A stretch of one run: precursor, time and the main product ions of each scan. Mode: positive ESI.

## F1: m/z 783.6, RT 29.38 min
281.2(4.74)
319.2(3.62)
321.2(6.13)
360.5(6.46)
373.2(11.41)
393.2(73.68)
394.3(100.00)
395.3(51.61)
413.5(12.90)
414.2(44.68)
415.3(11.24)
432.9(3.10)
465.2(6.14)
489.5(6.16)
505.2(3.10)
512.0(3.08)
524.3(6.61)
529.5(17.98)
539.2(3.92)
563.6(7.60)
602.2(3.15)
605.4(6.16)
613.4(3.41)
627.9(8.64)
641.7(16.35)
648.9(7.95)
659.3(4.62)
665.5(3.72)
669.9(4.92)
700.7(3.26)
701.4(3.27)
711.4(5.93)
716.7(6.97)
717.5(4.58)
755.5(5.05)
767.6(11.54)

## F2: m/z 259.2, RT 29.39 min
111.0(4.20)
128.9(42.46)
146.9(100.00)
200.9(3.03)
240.8(28.88)

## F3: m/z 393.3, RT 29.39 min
159.2(2.22)
190.2(2.90)
197.1(4.59)
215.0(3.50)
258.9(6.07)
281.2(23.68)
282.1(100.00)
283.2(87.06)
293.1(2.65)
312.3(5.18)
313.2(3.09)
323.4(4.04)
337.2(2.59)
348.2(2.40)
352.3(3.17)
367.2(10.16)
368.2(2.24)
377.2(7.08)

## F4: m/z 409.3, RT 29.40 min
147.9(9.38)
171.1(3.42)
199.2(10.93)
205.4(3.31)
226.0(11.04)
230.4(7.24)
259.9(8.30)
261.3(3.68)
271.2(5.01)
281.3(10.56)
283.2(3.58)
293.9(4.10)
307.6(8.89)
308.5(6.27)
325.0(5.80)
326.3(7.43)
327.1(27.10)
332.1(3.69)
335.3(13.54)
337.3(5.97)
341.1(16.82)
347.5(5.40)
349.3(3.88)
352.7(4.03)
354.0(5.23)
361.1(4.18)
363.3(5.12)
365.1(16.02)
366.6(5.04)
367.4(10.21)
381.0(3.05)
382.3(13.15)
390.4(22.97)
391.3(41.87)
392.2(9.96)
409.3(100.00)

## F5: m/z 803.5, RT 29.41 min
393.3(11.99)
411.3(2.61)
413.3(100.00)
433.2(4.71)
506.7(3.70)
517.1(2.75)
547.3(2.21)
613.8(3.79)
614.5(2.40)
627.6(2.76)
666.6(10.64)
685.6(2.05)
689.2(3.22)
690.6(2.55)
701.5(2.89)
719.0(5.54)
721.6(3.31)
742.9(2.61)
743.6(3.33)
745.7(3.19)
767.2(2.16)
785.5(15.89)
803.6(35.89)

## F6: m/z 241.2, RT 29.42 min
80.9(4.14)
82.8(1.01)
100.9(6.40)
110.9(7.65)
112.8(5.61)
114.0(1.18)
118.9(5.41)
121.2(1.86)
123.1(11.36)
127.3(2.95)
128.5(1.88)
129.1(48.29)
133.5(6.92)
134.8(2.05)
158.0(3.87)
172.9(2.73)
174.1(1.71)
177.1(18.84)
185.2(7.99)
191.1(4.68)
193.2(4.41)
194.0(5.03)
196.0(2.34)
197.2(1.37)
199.2(18.99)
200.0(23.77)
201.2(1.92)
205.1(32.52)
205.8(6.84)
222.9(46.07)
224.0(11.72)
226.1(6.90)
241.2(100.00)

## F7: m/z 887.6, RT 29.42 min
337.1(1.27)
393.0(2.11)
394.3(1.65)
445.2(1.17)
497.3(0.88)
517.4(1.97)
518.2(1.54)
551.6(1.35)
554.5(0.77)
577.1(1.05)
590.9(2.74)
591.5(1.88)
605.9(0.94)
608.9(0.79)
615.9(2.55)
617.4(2.07)
631.5(4.28)
632.3(1.39)
673.6(0.99)
690.6(1.29)
751.7(0.90)
757.3(0.78)
762.8(1.07)
790.0(0.60)
819.6(1.50)
820.4(0.99)
828.5(0.74)
845.0(0.95)
869.4(1.98)
870.7(0.86)
887.9(100.00)

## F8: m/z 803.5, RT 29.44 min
246.2(1.50)
301.3(1.31)
310.2(2.14)
319.1(1.01)
359.4(1.54)
394.3(6.40)
413.3(44.60)
414.4(27.29)
434.4(5.90)
489.3(2.82)
505.3(5.94)
519.2(2.13)
523.2(1.21)
543.3(2.54)
548.2(1.32)
566.5(6.62)
574.4(5.85)
575.5(2.64)
615.3(4.31)
629.4(1.80)
631.3(2.80)
631.9(2.50)
645.5(1.69)
661.9(2.52)
670.3(2.18)
674.5(3.32)
676.2(1.69)
736.0(1.12)
746.8(5.44)
748.3(6.72)
754.2(4.55)
757.5(1.02)
768.0(1.06)
768.7(1.53)
786.6(9.74)
803.7(100.00)

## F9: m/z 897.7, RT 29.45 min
319.1(34.64)
320.3(4.82)
321.3(17.85)
518.3(2.98)
599.6(3.76)
601.5(7.15)
613.5(34.55)
614.6(7.89)
615.4(42.70)
616.5(5.12)
639.9(3.92)
640.6(9.44)
641.5(100.00)
642.2(5.55)
642.7(11.00)
756.4(2.20)
782.6(2.11)
852.8(2.44)
879.8(7.11)

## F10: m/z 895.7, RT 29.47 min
593.5(0.52)
768.8(1.08)
775.5(0.81)
789.1(0.52)
835.8(1.45)
837.6(0.58)
895.6(100.00)
896.1(22.62)

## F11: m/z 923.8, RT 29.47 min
319.3(16.83)
321.3(7.54)
359.3(4.39)
603.6(5.03)
605.2(2.71)
613.4(3.05)
625.6(5.61)
639.5(50.78)
640.6(9.48)
641.5(100.00)
667.5(2.89)
864.6(2.08)
888.7(2.65)
923.7(2.11)

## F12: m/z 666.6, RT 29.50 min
198.3(14.43)
332.4(16.22)
367.5(13.07)
374.8(19.89)
375.5(18.42)
378.9(20.57)
411.2(37.06)
423.2(15.65)
439.4(15.16)
462.9(27.47)
463.7(19.09)
493.2(21.34)
495.0(14.64)
509.4(14.44)
514.6(17.00)
530.8(100.00)
531.7(45.21)
535.4(12.32)
547.6(35.23)
548.6(13.88)
551.3(26.64)
570.3(13.60)
582.3(29.66)
585.0(30.62)
587.3(26.51)
599.7(60.55)
607.2(89.36)
607.8(44.92)
608.4(36.25)
620.4(14.98)
621.2(23.21)
621.8(13.29)
629.5(15.94)
640.0(18.73)
649.4(21.28)
650.2(48.34)

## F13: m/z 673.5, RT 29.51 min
319.2(70.07)
320.0(3.81)
321.4(4.21)
353.3(8.14)
361.4(5.18)
375.3(100.00)
377.3(15.36)
385.2(5.20)
393.4(3.19)
400.3(2.92)
413.1(3.45)
443.1(5.97)
445.2(2.76)
496.8(3.45)
503.3(3.14)
511.4(3.09)
529.6(4.10)
537.0(4.37)
543.3(4.14)
557.2(4.41)
562.8(4.68)
590.4(2.58)
604.7(3.24)
605.2(4.16)
612.2(3.85)
613.5(8.98)
614.4(3.23)
622.8(2.97)
629.4(3.81)
637.0(8.21)
641.4(3.75)
642.5(2.64)
646.6(2.92)
655.2(9.97)
656.4(10.10)
673.4(23.83)

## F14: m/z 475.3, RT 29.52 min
361.2(1.55)
362.2(1.53)
365.3(0.88)
394.3(0.68)
414.4(1.63)
415.2(0.73)
417.2(1.54)
418.1(10.36)
419.2(2.78)
431.4(0.67)
432.3(2.20)
433.3(1.81)
457.3(10.94)
458.4(2.11)
475.3(100.00)

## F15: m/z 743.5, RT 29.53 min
469.3(100.00)
487.4(2.86)
515.3(17.93)
674.5(2.06)
725.3(2.35)

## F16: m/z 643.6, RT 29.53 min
217.1(11.94)
236.1(9.01)
329.2(8.97)
331.1(9.14)
335.4(11.33)
346.3(9.58)
347.3(7.59)
367.5(10.89)
375.3(16.92)
411.6(10.02)
419.1(10.91)
438.6(13.93)
439.3(25.68)
445.3(32.47)
462.1(8.69)
475.4(11.52)
490.5(14.78)
491.3(12.47)
507.0(16.15)
532.1(8.09)
538.3(17.88)
545.6(7.52)
561.3(7.39)
562.1(7.04)
575.1(19.49)
577.4(9.34)
579.9(9.31)
584.3(8.18)
595.4(8.98)
597.1(15.16)
598.3(21.45)
608.5(12.76)
613.5(8.20)
615.6(7.94)
625.4(57.03)
643.5(100.00)

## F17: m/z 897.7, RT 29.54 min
319.3(23.95)
320.3(18.75)
321.2(23.41)
322.2(5.60)
330.0(3.41)
447.6(2.07)
578.5(2.18)
580.8(2.35)
586.3(3.15)
587.7(2.19)
600.5(5.25)
601.4(4.83)
603.2(4.43)
613.6(13.00)
614.5(29.96)
615.5(46.75)
616.5(37.96)
617.4(5.29)
620.5(3.05)
641.3(24.39)
642.5(100.00)
643.5(16.87)
644.6(2.88)
667.6(2.83)
692.6(2.76)
694.6(3.05)
695.8(2.57)
699.9(3.29)
755.5(3.21)
762.4(2.94)
780.5(2.94)
830.8(2.63)
834.6(4.35)
881.7(5.93)

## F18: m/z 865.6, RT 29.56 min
385.3(5.50)
393.4(28.71)
495.3(100.00)
591.5(11.24)
629.8(4.79)
666.6(4.83)
728.3(4.12)
745.2(8.96)
745.7(17.22)
798.0(8.09)
802.2(5.38)
804.7(9.89)
805.5(50.77)
821.4(4.79)
865.7(58.14)

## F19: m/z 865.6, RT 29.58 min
393.2(41.15)
394.3(23.54)
437.4(6.90)
495.3(100.00)
496.3(74.89)
580.9(6.41)
592.5(5.97)
618.4(9.90)
625.9(11.55)
637.8(5.67)
663.4(7.69)
717.6(6.05)
745.6(6.57)
746.3(12.21)
747.9(5.38)
750.2(5.35)
781.7(5.11)
782.5(5.60)
805.5(19.55)
806.4(82.49)
847.5(11.11)
848.7(9.50)

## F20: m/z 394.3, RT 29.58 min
225.9(2.33)
263.2(2.58)
281.2(100.00)
282.1(59.96)
295.9(2.22)
300.1(3.63)
317.4(2.23)
332.3(2.69)
348.2(6.67)
349.4(5.06)
350.2(2.59)
352.4(6.03)
364.5(2.45)
366.5(5.65)
370.8(2.01)
373.5(3.34)
376.3(7.53)
377.2(4.26)
394.3(98.00)

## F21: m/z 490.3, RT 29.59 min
372.9(2.05)
408.2(7.74)
409.3(3.55)
472.7(9.01)
473.2(100.00)
490.4(13.33)

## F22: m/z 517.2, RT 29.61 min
174.2(10.50)
252.3(8.48)
253.0(26.82)
257.1(8.60)
285.3(25.14)
291.3(34.91)
293.2(9.30)
317.3(7.74)
341.2(17.60)
349.1(9.59)
350.3(12.12)
356.2(8.38)
370.3(12.74)
375.2(11.48)
379.1(23.99)
382.4(10.63)
389.7(15.33)
398.0(14.57)
399.2(10.98)
401.1(9.97)
411.3(16.10)
412.3(10.97)
413.2(11.81)
435.4(12.18)
443.2(15.35)
448.9(40.76)
470.1(9.83)
473.2(90.64)
474.2(100.00)
481.1(21.71)
484.3(24.28)
490.3(8.23)
498.3(63.94)
499.1(63.99)
500.0(8.37)
517.4(57.57)

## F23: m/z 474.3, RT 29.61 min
361.2(18.41)
362.2(8.01)
413.3(2.92)
417.2(100.00)
418.1(34.03)
431.2(2.43)
457.4(3.17)

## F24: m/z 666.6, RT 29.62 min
283.4(14.78)
293.1(6.93)
311.3(8.68)
343.1(8.55)
381.4(15.71)
385.3(8.53)
387.0(12.27)
411.2(15.83)
417.2(7.86)
424.1(7.37)
445.1(8.39)
469.2(16.76)
487.3(23.58)
501.3(10.82)
505.6(12.09)
506.3(8.84)
530.6(24.95)
536.5(9.88)
539.4(7.31)
541.1(8.39)
563.0(8.72)
579.3(13.42)
584.4(6.87)
591.4(9.77)
606.5(45.65)
607.5(100.00)
609.4(11.57)
620.0(24.29)
622.4(19.53)
623.7(10.44)
625.5(13.94)
631.4(31.49)
639.5(27.78)
642.6(8.37)
648.3(21.66)
649.3(51.71)

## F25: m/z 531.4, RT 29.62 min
193.4(19.37)
236.1(11.64)
247.2(11.06)
275.1(15.50)
293.2(11.54)
303.5(13.17)
314.8(13.34)
349.3(31.20)
362.3(12.32)
364.6(15.04)
394.7(97.17)
396.4(16.81)
399.4(14.51)
401.3(26.54)
410.6(30.47)
411.6(16.24)
413.1(31.98)
415.7(12.35)
416.8(12.17)
425.2(34.18)
431.9(12.89)
447.0(27.25)
462.6(25.05)
463.2(58.69)
464.1(14.17)
471.3(29.03)
473.6(11.92)
476.5(13.90)
485.2(53.96)
487.1(18.81)
489.7(34.06)
501.4(40.89)
512.5(60.16)
513.4(100.00)
514.2(17.22)
531.4(72.36)

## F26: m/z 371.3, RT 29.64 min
110.9(9.88)
128.9(60.64)
146.8(63.28)
240.5(15.26)
241.0(22.68)
258.2(2.85)
259.0(100.00)
329.2(3.10)
354.1(2.33)
371.4(6.20)

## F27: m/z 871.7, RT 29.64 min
319.4(1.76)
320.3(1.64)
613.5(1.83)
614.5(4.65)
615.4(1.92)
736.7(1.04)
811.4(1.10)
853.3(0.51)
871.6(100.00)
872.1(10.64)

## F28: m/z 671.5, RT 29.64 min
273.0(2.42)
301.1(6.16)
319.3(60.99)
337.1(2.29)
353.3(2.19)
375.2(100.00)
389.2(3.93)
393.1(8.65)
393.6(2.46)
403.5(4.34)
435.0(2.56)
451.5(2.67)
466.7(3.72)
474.4(8.03)
483.3(2.31)
486.2(2.44)
495.3(3.38)
504.6(2.24)
509.6(3.35)
535.1(5.62)
552.1(4.92)
555.4(4.05)
559.5(2.28)
601.5(3.95)
603.0(2.52)
615.2(2.98)
627.3(2.57)
653.4(13.13)
654.3(3.97)
671.7(61.82)

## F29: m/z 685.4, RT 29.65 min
212.2(15.86)
265.2(11.34)
297.2(7.23)
321.2(6.70)
386.6(20.29)
393.2(9.83)
403.2(6.56)
432.3(10.19)
435.5(15.39)
448.2(10.52)
457.2(24.08)
492.3(11.59)
515.5(9.47)
517.5(5.68)
518.4(11.08)
523.3(7.70)
531.2(22.13)
548.5(34.30)
549.1(29.98)
555.3(100.00)
556.9(12.65)
557.4(9.55)
567.3(6.26)
602.9(16.14)
611.4(10.08)
614.6(21.73)
616.7(27.15)
625.2(7.12)
626.2(15.81)
639.2(14.81)
641.2(7.54)
649.1(19.78)
650.4(7.67)
666.5(7.92)
668.3(31.84)
685.6(95.46)

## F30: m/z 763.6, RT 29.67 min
393.3(100.00)
442.3(2.86)
513.3(2.47)
535.5(2.49)
591.0(4.20)
602.1(3.89)
626.7(2.05)
703.5(21.31)
705.7(5.58)
745.3(3.26)
763.9(3.51)

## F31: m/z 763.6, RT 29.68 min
303.2(2.96)
310.3(4.58)
317.0(3.75)
326.0(7.25)
358.5(4.78)
360.1(2.59)
393.3(100.00)
394.2(98.10)
397.0(4.98)
415.1(2.29)
424.0(2.42)
447.5(3.46)
453.4(12.44)
491.8(10.08)
496.4(7.97)
510.4(10.06)
524.4(2.46)
550.9(2.39)
560.7(3.42)
583.2(7.48)
599.9(3.32)
601.0(4.94)
603.1(8.64)
613.3(7.09)
658.1(2.34)
696.6(4.27)
703.4(7.70)
704.5(40.55)
711.0(4.32)
718.4(2.03)
720.8(4.02)
729.4(2.37)
732.4(6.47)
746.1(4.44)
763.9(14.84)

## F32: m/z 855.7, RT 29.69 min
573.4(1.45)
597.5(0.58)
599.4(5.62)
609.7(1.25)
613.6(0.80)
640.9(1.09)
651.7(0.53)
658.1(0.54)
677.2(1.32)
687.3(0.90)
702.7(0.88)
709.3(0.76)
719.6(2.21)
720.3(0.90)
725.5(0.62)
729.4(0.75)
739.4(1.28)
786.8(2.01)
795.2(1.75)
807.3(0.75)
819.8(0.84)
837.5(0.59)
855.6(100.00)

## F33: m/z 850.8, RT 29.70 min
251.2(11.07)
266.7(7.05)
281.0(10.57)
326.8(9.57)
341.1(3.60)
347.1(3.20)
355.2(5.48)
440.5(3.45)
445.0(32.67)
479.5(6.38)
518.9(5.55)
538.6(4.12)
551.5(40.24)
577.4(100.00)
585.7(6.62)
593.4(11.93)
594.6(3.96)
633.1(3.76)
646.3(5.14)
666.7(2.56)
714.0(4.80)
724.6(5.89)
730.4(22.11)
732.7(11.42)
766.0(5.79)
781.3(10.62)
789.6(11.59)
790.3(53.60)
791.5(3.40)
794.6(3.92)
804.6(2.77)
814.3(3.58)
816.6(6.41)
820.3(8.57)
833.0(3.99)
850.9(97.06)

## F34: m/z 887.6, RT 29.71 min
319.3(1.10)
335.1(1.34)
349.4(3.36)
353.5(4.64)
393.3(2.76)
493.6(1.66)
503.4(1.23)
514.1(2.16)
546.5(3.11)
585.2(6.82)
601.6(3.09)
602.3(2.10)
616.5(0.94)
623.6(3.57)
624.8(1.08)
629.3(1.88)
630.6(15.08)
634.8(5.63)
643.8(2.33)
658.3(3.99)
671.2(4.49)
711.6(2.42)
715.1(3.60)
721.7(3.04)
724.6(2.29)
750.4(14.15)
767.8(3.28)
770.9(3.13)
779.1(5.19)
827.6(2.83)
829.3(1.51)
851.1(3.97)
857.0(4.73)
869.1(4.57)
869.7(2.18)
887.7(100.00)

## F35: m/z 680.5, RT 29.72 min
291.5(19.35)
309.5(17.99)
333.4(23.61)
385.2(9.57)
394.2(42.96)
399.2(15.18)
407.0(11.16)
410.4(8.78)
411.0(15.05)
435.3(11.92)
436.5(10.40)
443.1(9.53)
446.4(23.21)
491.2(14.04)
500.4(21.23)
511.6(39.16)
513.2(12.21)
522.6(19.04)
534.9(31.74)
543.5(12.89)
560.3(22.65)
564.7(21.76)
598.2(12.89)
610.5(22.25)
611.8(30.05)
612.4(66.15)
619.5(100.00)
620.4(94.20)
621.4(88.40)
623.3(10.15)
631.6(37.46)
635.2(14.88)
645.4(11.31)
661.5(36.03)
663.2(86.07)
680.8(77.48)

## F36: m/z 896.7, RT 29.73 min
319.2(8.23)
597.3(0.72)
613.5(18.36)
615.7(1.77)
619.2(0.67)
625.4(1.13)
639.0(1.13)
639.5(20.04)
643.7(0.51)
702.5(0.55)
716.1(0.79)
738.7(0.70)
836.6(2.13)
896.6(100.00)

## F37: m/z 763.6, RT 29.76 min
255.2(4.00)
386.3(4.37)
393.2(10.86)
394.4(22.79)
395.2(23.13)
395.7(4.39)
431.2(10.39)
445.5(13.68)
475.1(3.72)
497.2(56.05)
509.4(6.29)
569.7(5.91)
571.1(6.04)
603.0(9.11)
629.3(8.42)
635.9(8.62)
645.3(20.76)
654.1(7.79)
657.2(10.43)
658.9(17.16)
683.6(20.52)
687.5(7.75)
696.7(19.45)
697.6(13.51)
705.3(100.00)
705.8(31.45)
711.8(12.15)
712.4(6.71)
720.0(11.76)
722.5(5.15)
726.9(10.93)
729.0(5.69)
729.6(9.00)
747.5(6.99)
748.5(6.93)
757.1(14.26)

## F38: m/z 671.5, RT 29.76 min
302.3(5.65)
305.4(2.70)
314.9(2.58)
319.2(82.91)
320.2(11.67)
375.2(100.00)
376.3(26.29)
393.4(4.61)
397.5(3.10)
412.1(3.07)
416.2(4.29)
428.2(4.00)
510.6(6.09)
513.7(5.24)
531.4(2.58)
536.5(2.77)
551.8(5.04)
586.4(3.51)
589.2(2.14)
603.8(4.35)
608.2(3.91)
611.1(4.17)
613.5(3.77)
614.1(3.23)
623.3(5.80)
629.2(2.46)
630.6(8.28)
636.2(4.10)
643.4(3.44)
654.2(6.93)
671.5(5.65)

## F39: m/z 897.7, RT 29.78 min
319.2(20.62)
320.3(4.91)
321.3(29.57)
489.0(2.20)
526.4(2.15)
577.5(4.17)
579.7(2.37)
600.9(6.46)
613.5(32.30)
614.6(3.51)
615.4(44.43)
616.5(7.95)
639.8(2.83)
640.6(3.10)
641.5(100.00)
642.5(9.06)
650.4(2.85)
694.5(4.24)
720.7(6.83)
761.5(3.95)
780.3(2.53)
785.7(2.14)
826.5(2.39)
837.7(2.85)
838.6(4.55)
852.2(6.80)
880.4(4.74)
898.0(12.51)

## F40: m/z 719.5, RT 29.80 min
349.1(2.67)
413.2(2.14)
446.9(4.52)
469.2(31.54)
490.7(5.04)
491.3(100.00)
553.9(2.06)
582.5(12.37)
584.1(2.44)
650.8(3.75)
659.4(12.87)
701.6(2.10)
719.7(3.23)

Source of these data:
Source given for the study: sea water
Mass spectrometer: TSQ Vantage (Thermo Scientific)
Setting: coastal bay, surface water
Method: reverse phase LC, TSQ Vantage SRM, ESI
Material: surface seawater
Study: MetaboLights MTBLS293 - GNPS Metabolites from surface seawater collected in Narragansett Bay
